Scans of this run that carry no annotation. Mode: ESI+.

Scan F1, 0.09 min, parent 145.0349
                 m/z    RelativeIntensity
             62.9293                 0.03
             84.9596                 0.12
             97.0077                 0.06
            104.0085                 0.03
            118.9673                 0.04
            121.9660                 0.18
            122.0191                 1.00

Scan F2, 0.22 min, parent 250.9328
                 m/z    RelativeIntensity
             61.9855                 0.08
            118.9408                 0.15
            173.9271                 0.10
            174.0811                 0.10
            190.9982                 0.47
            209.0088                 1.00
            214.1640                 0.10
            222.0532                 0.11
            223.0483                 0.11
            232.9239                 0.11

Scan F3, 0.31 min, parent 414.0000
                 m/z    RelativeIntensity
            163.9784                 0.41
            181.9792                 0.29
            199.9897                 0.21
            288.9829                 0.71
            306.9932                 1.00
            413.9976                 0.07

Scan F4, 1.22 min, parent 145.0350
                 m/z    RelativeIntensity
             84.9598                 0.12
             97.0075                 0.06
            117.0698                 0.04
            121.9660                 0.06
            122.0190                 1.00

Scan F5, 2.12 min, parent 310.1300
                 m/z    RelativeIntensity
            104.1068                 0.04
            138.0217                 1.00
            310.1334                 0.08

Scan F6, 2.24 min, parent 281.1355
                 m/z    RelativeIntensity
             53.0751                 0.04
             67.9028                 0.04
             91.9155                 0.04
            189.0265                 0.05
            237.1094                 0.08
            263.1215                 0.05
            281.1354                 1.00

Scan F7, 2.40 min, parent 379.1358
                 m/z    RelativeIntensity
             56.0516                 0.05
             69.9036                 0.06
             70.0652                 0.08
             72.0811                 0.10
             86.0964                 0.09
             93.1018                 0.07
            105.0605                 0.06
            363.1555                 0.07
            379.1321                 1.00

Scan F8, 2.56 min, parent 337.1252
                 m/z    RelativeIntensity
             50.8943                 0.02
             67.0548                 0.03
             84.0806                 0.02
            130.1046                 0.03
            171.2170                 0.03
            234.1014                 0.02
            277.8723                 0.03
            331.8937                 0.03
            337.1248                 1.00

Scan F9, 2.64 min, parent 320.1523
                 m/z    RelativeIntensity
             69.0703                 0.02
             71.9556                 0.02
            120.0112                 0.04
            138.0217                 0.51
            320.1517                 1.00

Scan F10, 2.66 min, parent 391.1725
                 m/z    RelativeIntensity
             70.0651                 0.13
            153.0434                 0.06
            391.1758                 1.00

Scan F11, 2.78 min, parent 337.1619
                 m/z    RelativeIntensity
             86.0964                 0.04
            102.0912                 0.19
            123.1161                 0.05
            128.0836                 0.04
            337.1616                 1.00

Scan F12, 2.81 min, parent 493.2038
                 m/z    RelativeIntensity
             70.0654                 0.18
             74.0603                 0.05
             86.0963                 0.08
            104.1068                 0.09
            110.0710                 0.20
            129.1019                 0.05
            156.0765                 0.05
            170.8149                 0.05
            184.0725                 0.17
            493.2041                 1.00

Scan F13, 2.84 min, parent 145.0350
                 m/z    RelativeIntensity
             84.9597                 0.07
             97.0075                 0.07
            104.0083                 0.03
            115.0541                 0.04
            117.0697                 0.14
            121.9661                 0.03
            122.0190                 1.00

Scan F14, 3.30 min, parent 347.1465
                 m/z    RelativeIntensity
            136.0616                 0.07
            155.8127                 0.01
            181.0853                 0.01
            303.1183                 0.01
            347.1460                 1.00

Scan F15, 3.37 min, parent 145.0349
                 m/z    RelativeIntensity
             84.9596                 0.08
             97.0074                 0.06
            104.0087                 0.04
            117.0698                 0.10
            121.9661                 0.04
            122.0191                 1.00

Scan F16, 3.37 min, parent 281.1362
                 m/z    RelativeIntensity
             81.0333                 0.06
             91.0953                 0.07
            109.0650                 0.09
            131.0956                 0.07
            135.9821                 0.08
            263.1252                 0.10
            281.1357                 1.00

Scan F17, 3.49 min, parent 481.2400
                 m/z    RelativeIntensity
             70.0654                 0.07
             86.0965                 0.26
             99.8662                 0.06
            457.4869                 0.07
            481.2405                 1.00

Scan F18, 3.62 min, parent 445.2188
                 m/z    RelativeIntensity
             67.0544                 0.03
             82.8798                 0.03
            169.9774                 0.04
            445.2186                 1.00

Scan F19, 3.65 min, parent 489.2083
                 m/z    RelativeIntensity
             86.0964                 0.12
            184.0734                 0.07
            224.7660                 0.07
            227.0323                 0.09
            238.0508                 0.07
            321.0942                 0.08
            334.7550                 0.07
            341.7363                 0.06
            388.1123                 0.12
            399.7229                 0.07
            409.9868                 0.07
            489.2076                 1.00

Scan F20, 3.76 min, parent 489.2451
                 m/z    RelativeIntensity
             86.0964                 0.08
             99.9090                 0.02
            184.0734                 0.25
            262.7147                 0.02
            445.2188                 0.05
            457.1778                 0.03
            489.2445                 1.00

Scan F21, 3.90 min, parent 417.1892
                 m/z    RelativeIntensity
             57.0342                 0.06
             79.0544                 0.07
             81.0701                 0.09
             95.0853                 0.06
            107.0850                 0.06
            111.0439                 0.08
            115.0388                 0.12
            142.9746                 0.06
            184.0721                 0.08
            340.7336                 0.07
            417.1857                 1.00

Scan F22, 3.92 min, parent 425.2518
                 m/z    RelativeIntensity
             67.0542                 0.02
             69.0700                 0.03
             79.0542                 0.02
             93.0696                 0.05
             97.0649                 0.03
            109.0256                 0.02
            111.0442                 0.02
            129.0544                 0.04
            145.1026                 0.02
            148.9003                 0.02
            184.0725                 0.02
            299.1453                 0.05
            425.2510                 1.00

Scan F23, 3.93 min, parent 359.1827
                 m/z    RelativeIntensity
             57.0338                 0.03
            102.0303                 0.04
            145.1575                 0.03
            206.9294                 0.04
            235.1563                 0.04
            359.1835                 1.00

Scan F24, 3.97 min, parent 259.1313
                 m/z    RelativeIntensity
             72.1058                 0.06
            119.0490                 0.06
            145.1012                 0.07
            167.0869                 0.08
            181.1013                 0.09
            185.0960                 0.11
            199.1116                 0.08
            241.1203                 0.11
            259.1310                 1.00

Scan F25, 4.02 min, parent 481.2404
                 m/z    RelativeIntensity
             54.0244                 0.03
             58.0080                 0.04
            216.1978                 0.05
            279.1222                 0.06
            481.2402                 1.00

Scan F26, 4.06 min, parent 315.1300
                 m/z    RelativeIntensity
             55.0182                 0.05
            105.0695                 0.03
            131.0852                 0.03
            135.0800                 0.03
            213.1023                 0.10
            226.0731                 0.21
            227.0787                 0.04
            227.1174                 0.09
            229.0971                 0.18
            240.0892                 0.13
            241.0971                 1.00
            242.1003                 0.03
            255.1129                 0.40
            283.1075                 0.60
            284.1096                 0.04

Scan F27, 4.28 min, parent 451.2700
                 m/z    RelativeIntensity
             51.9022                 0.03
             58.0305                 0.03
             60.0283                 0.04
             91.0540                 0.04
             96.9340                 0.04
            109.0639                 0.04
            314.8438                 0.05
            331.4128                 0.05
            451.2707                 1.00

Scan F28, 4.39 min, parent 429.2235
                 m/z    RelativeIntensity
             60.0451                 0.41
             81.0697                 0.61
             81.9508                 0.48
             82.9996                 0.52
            109.0651                 0.65
            135.0802                 0.73
            245.1792                 0.58
            276.2314                 0.81
            368.2790                 1.00
            369.1963                 0.93
            410.2915                 0.83

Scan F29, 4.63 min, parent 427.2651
                 m/z    RelativeIntensity
             81.0697                 0.01
             95.9480                 0.01
            133.1013                 0.01
            136.0615                 0.01
            189.0759                 0.01
            210.8056                 0.01
            276.2312                 0.01
            326.7912                 0.01
            368.2766                 0.02
            410.2941                 0.02
            427.2658                 1.00

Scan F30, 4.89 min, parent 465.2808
                 m/z    RelativeIntensity
             51.0450                 0.04
             60.0407                 0.03
             65.8910                 0.04
             86.0968                 0.06
            175.9236                 0.04
            184.0723                 0.05
            194.1447                 0.04
            239.9667                 0.05
            269.0988                 0.08
            403.2457                 0.24
            465.2820                 1.00

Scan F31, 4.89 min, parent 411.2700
                 m/z    RelativeIntensity
             67.0545                 0.05
             81.0700                 0.05
            123.0797                 0.03
            201.7921                 0.04
            222.1283                 0.04
            393.2227                 0.04
            411.2710                 1.00

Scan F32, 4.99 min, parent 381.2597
                 m/z    RelativeIntensity
             93.0697                 0.06
            104.1067                 0.06
            111.0440                 0.06
            113.0301                 0.06
            140.1216                 0.06
            184.0725                 0.11
            186.1518                 0.06
            283.1162                 0.05
            381.2647                 1.00

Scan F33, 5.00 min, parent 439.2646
                 m/z    RelativeIntensity
             50.9494                 0.03
             69.0796                 0.03
             96.0181                 0.04
            104.1069                 0.04
            156.0383                 0.05
            169.0471                 0.26
            184.0727                 0.07
            185.0439                 0.04
            269.1347                 0.07
            439.2693                 1.00

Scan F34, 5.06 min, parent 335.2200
                 m/z    RelativeIntensity
             57.0339                 0.07
             67.0544                 0.07
             69.0701                 0.07
             79.0543                 0.11
             81.0697                 0.13
             91.0544                 0.06
             95.0859                 0.07
            105.0696                 0.08
            107.0492                 0.11
            107.0851                 0.08
            109.1014                 0.09
            119.0852                 0.07
            129.0543                 0.15
            133.1004                 0.08
            201.1608                 0.07
            243.1742                 0.09
            317.2102                 0.14
            335.2191                 1.00

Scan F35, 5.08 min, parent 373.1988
                 m/z    RelativeIntensity
             67.0545                 0.16
             79.0543                 0.09
             81.0698                 0.14
             91.0541                 0.17
             93.0695                 0.08
            105.0697                 0.22
            107.0853                 0.07
            109.0645                 0.19
            117.0697                 0.08
            119.0850                 0.16
            121.0646                 0.06
            131.0851                 0.07
            133.1007                 0.06
            143.0855                 0.07
            153.0545                 0.06
            159.0808                 0.15
            201.1263                 0.06
            373.1976                 1.00

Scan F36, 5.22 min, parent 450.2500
                 m/z    RelativeIntensity
            184.0729                 0.03
            230.7502                 0.02
            239.0894                 0.04
            267.1199                 0.02
            269.0984                 0.14
            321.1661                 0.08
            322.1700                 0.03
            371.4123                 0.02
            450.2530                 1.00

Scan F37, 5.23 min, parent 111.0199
                 m/z    RelativeIntensity
             55.0546                 0.06
             69.9341                 0.04
             70.9420                 0.33
             70.9580                 0.07
             77.9987                 0.07
             78.9989                 0.05
             87.0040                 0.40
             88.0042                 1.00
             88.9522                 0.13
             88.9681                 0.03
             89.0018                 0.26
             93.0697                 0.03
             96.0092                 0.04
             97.0094                 0.48
             98.0071                 0.11

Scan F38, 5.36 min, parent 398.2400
                 m/z    RelativeIntensity
             55.0547                 0.01
             67.0547                 0.01
             69.0701                 0.01
             79.0543                 0.02
             81.0701                 0.02
             91.0544                 0.01
             93.0696                 0.02
             95.0849                 0.02
            117.0700                 0.02
            119.0859                 0.03
            129.0542                 0.02
            131.0858                 0.03
            145.1017                 0.02
            184.0718                 0.02
            223.1482                 0.01
            235.2876                 0.02
            240.0870                 0.02
            398.2419                 1.00

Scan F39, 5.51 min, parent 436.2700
                 m/z    RelativeIntensity
             86.0966                 0.16
            184.0733                 0.51
            225.7866                 0.13
            418.0911                 0.10
            436.2757                 1.00

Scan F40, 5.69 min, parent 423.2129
                 m/z    RelativeIntensity
             50.9290                 0.15
             86.0962                 0.22
            184.0731                 1.00
            189.0056                 0.23
            212.8494                 0.18
            335.3781                 0.21
            349.1690                 0.44
            367.1791                 0.28
            423.2175                 0.86

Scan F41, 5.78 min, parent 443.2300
                 m/z    RelativeIntensity
            184.0736                 0.17
            229.0749                 0.08
            243.0900                 1.00
            261.1001                 0.28
            265.1101                 0.15
            267.1258                 0.15
            283.1217                 0.15
            297.1371                 0.18
            443.2345                 0.24

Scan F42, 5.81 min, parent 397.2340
                 m/z    RelativeIntensity
             71.0854                 0.38
             91.0542                 0.38
             93.0697                 0.64
            107.0854                 0.55
            119.0857                 0.58
            121.1000                 0.63
            133.0651                 0.45
            184.0732                 1.00
            305.3528                 0.49

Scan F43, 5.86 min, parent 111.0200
                 m/z    RelativeIntensity
             55.0546                 0.04
             68.0578                 0.03
             70.9420                 0.21
             70.9581                 0.03
             77.9989                 0.06
             87.0040                 0.40
             88.0042                 1.00
             88.9523                 0.08
             89.0019                 0.27
             97.0094                 0.40
             98.0071                 0.12

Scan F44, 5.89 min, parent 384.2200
                 m/z    RelativeIntensity
             67.0545                 0.08
             79.0546                 0.06
             81.0698                 0.05
             93.0696                 0.13
             95.0852                 0.11
            105.0697                 0.09
            107.0854                 0.08
            109.1017                 0.07
            131.0850                 0.08
            154.8758                 0.05
            184.0731                 0.12
            215.1814                 0.06
            384.2222                 1.00

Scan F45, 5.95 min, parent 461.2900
                 m/z    RelativeIntensity
             86.0964                 0.24
            120.9552                 0.06
            172.1324                 0.06
            184.0726                 0.38
            373.3792                 0.06
            461.2907                 1.00

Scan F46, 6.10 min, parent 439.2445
                 m/z    RelativeIntensity
             86.0964                 0.22
            104.1071                 0.05
            124.9995                 0.05
            184.0733                 0.63
            439.2442                 1.00

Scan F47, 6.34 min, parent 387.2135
                 m/z    RelativeIntensity
             59.0028                 0.03
             67.0545                 0.05
             71.0855                 0.04
             79.0542                 0.03
             81.0701                 0.03
             86.0964                 0.06
             93.0697                 0.06
             95.0857                 0.03
            179.0429                 0.03
            184.0734                 0.07
            232.7524                 0.03
            387.2112                 1.00

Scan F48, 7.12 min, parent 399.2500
                 m/z    RelativeIntensity
             57.0703                 0.06
             79.0543                 0.03
             81.0697                 0.04
            184.0735                 0.12
            199.0723                 0.06
            385.9724                 0.04
            399.2494                 1.00

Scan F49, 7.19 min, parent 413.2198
                 m/z    RelativeIntensity
            184.0727                 0.08
            293.1780                 0.48
            311.1884                 1.00
            312.1928                 0.11
            329.2014                 0.10
            367.2132                 0.14

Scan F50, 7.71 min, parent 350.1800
                 m/z    RelativeIntensity
             81.0698                 0.04
            132.9590                 0.03
            151.1125                 0.03
            165.0356                 0.05
            165.1265                 0.05
            305.1185                 0.05
            307.1351                 0.53
            309.1501                 0.94
            327.1609                 1.00
            328.1645                 0.07

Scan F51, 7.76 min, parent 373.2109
                 m/z    RelativeIntensity
             53.0566                 0.02
            121.0665                 0.03
            129.1203                 0.03
            129.9572                 0.02
            156.8383                 0.03
            312.2015                 0.02
            320.1543                 0.03
            331.2237                 0.14
            373.2102                 1.00

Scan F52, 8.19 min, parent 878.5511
                 m/z    RelativeIntensity
             86.0964                 0.52
            116.9705                 0.03
            146.9812                 0.16
            184.0731                 1.00
            225.9722                 0.03
            574.8981                 0.03
            637.0497                 0.03
            778.5759                 0.04
            816.8544                 0.04

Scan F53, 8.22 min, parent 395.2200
                 m/z    RelativeIntensity
            116.9717                 0.34
            116.9843                 0.19
            130.9997                 0.22
            145.0150                 0.18
            158.9948                 0.35
            170.9947                 0.18
            173.0103                 0.56
            174.9897                 0.65
            177.0055                 0.39
            181.0516                 0.16
            185.0106                 0.22
            187.0258                 0.23
            189.0053                 0.64
            203.0204                 0.17
            209.0835                 0.16
            313.1659                 0.44
            331.1772                 1.00
            349.1876                 0.49

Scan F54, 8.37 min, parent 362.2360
                 m/z    RelativeIntensity
             51.9848                 0.03
             54.0569                 0.03
            134.8459                 0.04
            270.9653                 0.04
            321.2093                 0.70
            339.2196                 1.00
            340.2250                 0.10

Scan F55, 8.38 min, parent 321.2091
                 m/z    RelativeIntensity
            104.1169                 0.14
            184.8890                 0.31
            321.2072                 1.00

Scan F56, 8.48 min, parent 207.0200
                 m/z    RelativeIntensity
            115.9640                 1.00
            116.9718                 0.04
            133.9745                 0.25
            148.0863                 0.04
            156.9904                 0.05
            165.1135                 0.05
            165.9915                 0.07
            184.0007                 0.11

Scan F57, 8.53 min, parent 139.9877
                 m/z    RelativeIntensity
             57.9352                 0.17
             74.0966                 0.14
             98.9612                 0.09
            116.9718                 1.00
            139.9878                 0.04

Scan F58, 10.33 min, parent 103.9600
                 m/z    RelativeIntensity
             60.0811                 0.13
             62.9294                 1.00

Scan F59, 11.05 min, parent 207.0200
                 m/z    RelativeIntensity
            115.9639                 1.00
            133.9743                 0.28
            156.9908                 0.07
            165.1130                 0.03
            165.9906                 0.08
            184.0013                 0.14

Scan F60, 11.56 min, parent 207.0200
                 m/z    RelativeIntensity
            115.9640                 1.00
            133.9744                 0.26
            152.0704                 0.03
            156.9902                 0.04
            165.9909                 0.11
            184.0005                 0.16

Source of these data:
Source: Mus musculus
Instrument: Q Exactive
Preparation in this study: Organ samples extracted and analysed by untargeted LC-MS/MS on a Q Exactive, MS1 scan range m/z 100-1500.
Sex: female
Material: heart
Study: ABX 3D Mouse Plates 22-28
